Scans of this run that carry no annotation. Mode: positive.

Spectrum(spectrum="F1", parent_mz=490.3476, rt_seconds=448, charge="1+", data=[(178.9860,13),(263.0857,25),(269.2125,12),(371.2476,30),(374.3176,22),(400.1659,18),(401.3412,19),(405.1832,19),(429.4934,31),(430.4483,57),(431.3139,38),(432.4462,33),(433.3084,17),(445.2661,12),(447.2429,12),(454.2358,17),(455.3355,24),(461.4771,16),(472.3869,100),(473.2647,88),(481.0134,23),(481.9204,30)])

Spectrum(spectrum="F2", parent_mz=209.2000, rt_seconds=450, data=[(139.0749,19),(147.1335,2),(149.0602,82),(152.1751,4),(153.1577,5),(167.0777,38),(173.2041,8),(180.9738,4),(190.1910,6),(191.0426,100),(192.1327,5)])

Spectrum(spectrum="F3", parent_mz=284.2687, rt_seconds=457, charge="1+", data=[(74.0919,100),(178.2267,3),(200.0575,2),(224.0378,3),(228.2199,19),(242.2292,3),(248.2533,4),(266.2533,16),(267.2091,15)])

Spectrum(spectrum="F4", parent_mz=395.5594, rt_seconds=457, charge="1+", data=[(94.0797,6),(95.0860,100),(96.0925,3),(238.9845,2),(264.9637,3)])

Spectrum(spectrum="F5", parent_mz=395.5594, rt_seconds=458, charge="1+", data=[(94.0616,5),(95.0807,100),(96.1336,9),(378.3323,5)])

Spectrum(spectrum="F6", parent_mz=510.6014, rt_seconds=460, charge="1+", data=[(133.0841,6),(134.0904,5),(150.0852,3),(162.1107,9),(163.1169,50),(164.1230,33),(190.0835,2),(191.0897,41),(191.1123,2),(192.0957,100),(192.1220,2),(193.1018,37),(209.1225,3),(210.1287,76),(211.1334,3),(255.2323,2)])

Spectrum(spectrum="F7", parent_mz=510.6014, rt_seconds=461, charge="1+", data=[(150.1016,3),(162.1062,4),(163.0662,15),(164.1560,3),(191.1010,18),(192.0537,37),(193.0729,15),(209.2067,6),(210.0887,100),(211.0817,7),(490.5933,3),(492.5889,65),(493.3957,9)])

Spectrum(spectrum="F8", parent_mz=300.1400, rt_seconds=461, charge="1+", data=[(70.9337,10),(109.0875,13),(126.9981,8),(143.1794,9),(179.2056,23),(184.2133,11),(199.1743,6),(212.2095,9),(225.1878,13),(232.1853,11),(240.2325,24),(240.9989,13),(250.1923,10),(252.7879,9),(254.3077,31),(255.2040,23),(259.0278,7),(264.1984,6),(268.1980,100),(271.3356,6),(283.1581,90),(285.1857,10)])

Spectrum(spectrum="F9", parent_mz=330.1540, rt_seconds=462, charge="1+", data=[(105.9350,3),(123.1082,5),(145.1365,5),(180.1050,8),(186.0035,20),(206.0297,4),(207.1985,5),(208.0448,6),(232.1601,6),(246.2395,5),(256.2818,3),(257.9600,6),(260.0714,10),(268.3114,14),(270.2581,14),(272.0471,6),(274.0484,21),(288.2239,6),(311.2203,6),(312.2981,19),(313.2697,14),(330.1583,100)])

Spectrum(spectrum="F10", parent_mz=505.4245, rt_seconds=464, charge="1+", data=[(132.0952,25),(146.1118,33),(159.0914,38),(160.0980,46),(188.0706,61),(189.0767,67),(205.1480,100),(206.1028,55),(208.1956,12),(258.2509,13),(369.3030,30),(371.1617,33),(375.0381,13),(385.1764,27),(411.2046,34),(415.3463,80),(445.2716,35),(458.4291,13)])

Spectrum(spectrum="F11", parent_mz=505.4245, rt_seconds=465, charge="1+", data=[(206.0157,4),(445.2169,3),(447.2680,100),(447.9752,3),(469.2647,2),(476.5177,2),(486.7693,3),(487.5701,7),(488.2954,7)])

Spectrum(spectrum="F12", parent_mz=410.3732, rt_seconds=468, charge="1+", data=[(125.1438,4),(200.1296,6),(228.0939,2),(250.2405,3),(281.2043,3),(325.2838,4),(331.3017,2),(348.2886,2),(350.3025,25),(351.1703,12),(352.3395,100),(364.3016,3),(365.3038,3),(366.3894,36),(367.4155,22),(369.0568,27),(372.8641,6),(375.4612,6),(391.4549,16),(392.3732,63),(393.2454,98),(401.8407,22)])

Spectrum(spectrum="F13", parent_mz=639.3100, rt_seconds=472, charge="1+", data=[(337.0235,3),(338.0263,3),(339.0281,2),(393.0859,5),(394.0892,8),(395.0909,7),(470.1186,2),(471.1237,3),(525.1810,3),(526.1834,15),(527.1859,30),(582.2452,25),(583.2480,100),(639.3110,15)])

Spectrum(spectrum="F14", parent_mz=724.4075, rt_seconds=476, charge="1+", data=[(406.1942,5),(425.1986,7),(486.4600,5),(504.6539,4),(604.3833,6),(637.3723,29),(638.2555,100),(656.5181,4),(661.0297,4),(662.3035,4),(666.4381,13),(668.3324,6),(674.5625,10),(675.4189,13),(677.2955,4),(688.5467,6),(690.6339,21),(702.5206,6),(705.7489,9),(706.4785,15),(707.5262,11),(716.2340,5)])

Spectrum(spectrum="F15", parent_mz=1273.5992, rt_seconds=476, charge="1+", data=[(94.9977,3),(194.2084,3),(212.2493,3),(236.0195,3),(288.7194,3),(313.3105,3),(337.0223,5),(393.0859,11),(399.4198,3),(408.3553,3),(469.1087,5),(478.9039,3),(525.1801,27),(547.2518,3),(581.2419,100),(583.2189,3),(637.3046,21),(652.9573,3),(674.0297,4),(679.4175,3),(728.2213,3),(992.8144,3)])

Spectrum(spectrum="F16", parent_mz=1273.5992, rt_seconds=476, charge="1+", data=[(469.1154,2),(525.1557,13),(581.2390,38),(637.2909,100)])

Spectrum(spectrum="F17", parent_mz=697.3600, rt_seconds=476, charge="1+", data=[(117.0421,6),(120.0081,7),(126.0516,7),(142.0889,6),(164.9203,10),(176.0023,6),(201.8908,6),(358.3418,7),(383.3834,6),(469.0857,9),(526.1591,10),(573.9141,7),(581.2427,11),(638.3555,6),(649.8670,7),(659.2872,100),(659.9470,7),(660.2905,9),(678.9141,8)])

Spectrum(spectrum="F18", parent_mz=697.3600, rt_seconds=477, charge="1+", data=[(573.3756,2),(637.1909,100),(638.2759,13),(641.1572,5),(659.2336,44),(660.2241,15),(688.3403,18)])

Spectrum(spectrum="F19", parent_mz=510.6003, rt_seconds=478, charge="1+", data=[(133.0839,6),(134.0902,5),(150.0850,3),(162.1104,9),(163.1166,49),(164.1227,33),(184.0732,9),(191.0894,42),(191.1113,2),(192.0955,100),(193.1015,37),(209.1222,3),(210.1284,74),(211.1330,3)])

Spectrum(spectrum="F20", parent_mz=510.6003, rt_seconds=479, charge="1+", data=[(150.0880,3),(162.0939,4),(163.1219,13),(164.1408,4),(184.0556,6),(191.1214,17),(192.0992,38),(193.0953,15),(209.2334,7),(210.1259,100),(211.1137,7),(490.7964,5),(492.5685,62)])

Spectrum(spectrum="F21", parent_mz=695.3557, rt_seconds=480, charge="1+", data=[(184.1168,39),(185.1398,4),(487.2458,18),(569.6371,5),(617.4938,4),(637.4092,20),(639.4540,6),(654.3334,4),(659.4866,10),(660.1312,6),(680.0350,4),(686.9019,100)])

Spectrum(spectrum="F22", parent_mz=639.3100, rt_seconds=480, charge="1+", data=[(337.0233,3),(338.0265,3),(339.0282,2),(393.0862,4),(394.0893,8),(395.0912,8),(471.1236,3),(526.1832,14),(527.1859,31),(582.2452,23),(583.2480,100),(639.3106,15)])

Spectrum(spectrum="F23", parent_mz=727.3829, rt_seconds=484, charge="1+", data=[(181.0261,3),(313.1182,4),(369.1819,38),(370.1860,6),(525.1531,3),(526.1602,2),(557.2045,20),(558.2094,3),(613.2679,80),(614.2717,17),(669.3304,100),(670.3352,27),(727.3766,6)])

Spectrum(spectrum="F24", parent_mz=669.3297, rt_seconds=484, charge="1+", data=[(181.0264,21),(189.0315,3),(227.0474,3),(245.0943,9),(283.1100,13),(313.1205,32),(314.1242,4),(339.1728,3),(353.1886,3),(369.1831,100),(370.1866,17),(383.1987,3),(501.1450,4),(557.2081,51),(558.2106,13),(613.2704,83),(614.2739,24),(669.3330,37)])

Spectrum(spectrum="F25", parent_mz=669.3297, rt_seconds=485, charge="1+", data=[(557.3092,14),(613.4394,100)])

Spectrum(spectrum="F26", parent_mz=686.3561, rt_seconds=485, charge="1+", data=[(174.0315,6),(189.0310,7),(226.0627,11),(230.0938,25),(241.0623,14),(245.0936,24),(286.1560,3),(301.1562,2),(313.1183,2),(356.1985,3),(369.1821,8),(386.2086,100),(401.0874,3),(401.2084,79),(457.1533,7),(557.2026,4),(571.4031,3),(613.2684,7),(669.3300,7)])

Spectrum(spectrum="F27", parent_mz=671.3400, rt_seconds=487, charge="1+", data=[(181.0259,22),(182.0293,6),(227.0469,3),(245.0936,7),(246.0970,5),(283.1092,9),(284.1124,8),(285.1151,3),(313.1196,22),(314.1233,21),(315.1253,9),(369.1823,52),(370.1855,76),(371.1880,45),(502.1462,3),(557.2076,9),(558.2092,39),(559.2113,47),(613.2661,7),(614.2717,62),(615.2748,100),(671.3380,57)])

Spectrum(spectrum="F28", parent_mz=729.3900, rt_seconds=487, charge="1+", data=[(125.1392,7),(154.1452,8),(309.3354,6),(314.1212,8),(325.8385,8),(369.1835,34),(370.1853,42),(371.1877,10),(421.3691,8),(488.3162,6),(525.1609,10),(557.2090,10),(558.2040,24),(559.2294,8),(613.2739,25),(614.2712,95),(615.2766,60),(651.6814,7),(661.2200,7),(669.3401,13),(670.3330,100),(671.3390,87)])

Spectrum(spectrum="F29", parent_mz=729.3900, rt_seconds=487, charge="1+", data=[(669.3094,18),(670.2916,100),(671.2722,21)])

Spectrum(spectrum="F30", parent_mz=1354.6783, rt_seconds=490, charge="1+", data=[(369.3546,4),(557.0764,16),(592.2743,12),(669.3431,100),(686.3231,26),(691.4962,8),(767.2914,3),(858.3255,14),(859.2547,12),(1020.5130,7),(1136.4718,2),(1222.8995,5),(1238.1351,2),(1251.2975,8),(1286.1313,4),(1294.8840,12),(1309.2258,2),(1314.4113,13),(1318.7913,5),(1322.4729,10)])

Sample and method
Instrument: LTQ Velos ETD
Run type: pooled QC
Method: LC-MS/MS lipidomics, positive mode
Dataset: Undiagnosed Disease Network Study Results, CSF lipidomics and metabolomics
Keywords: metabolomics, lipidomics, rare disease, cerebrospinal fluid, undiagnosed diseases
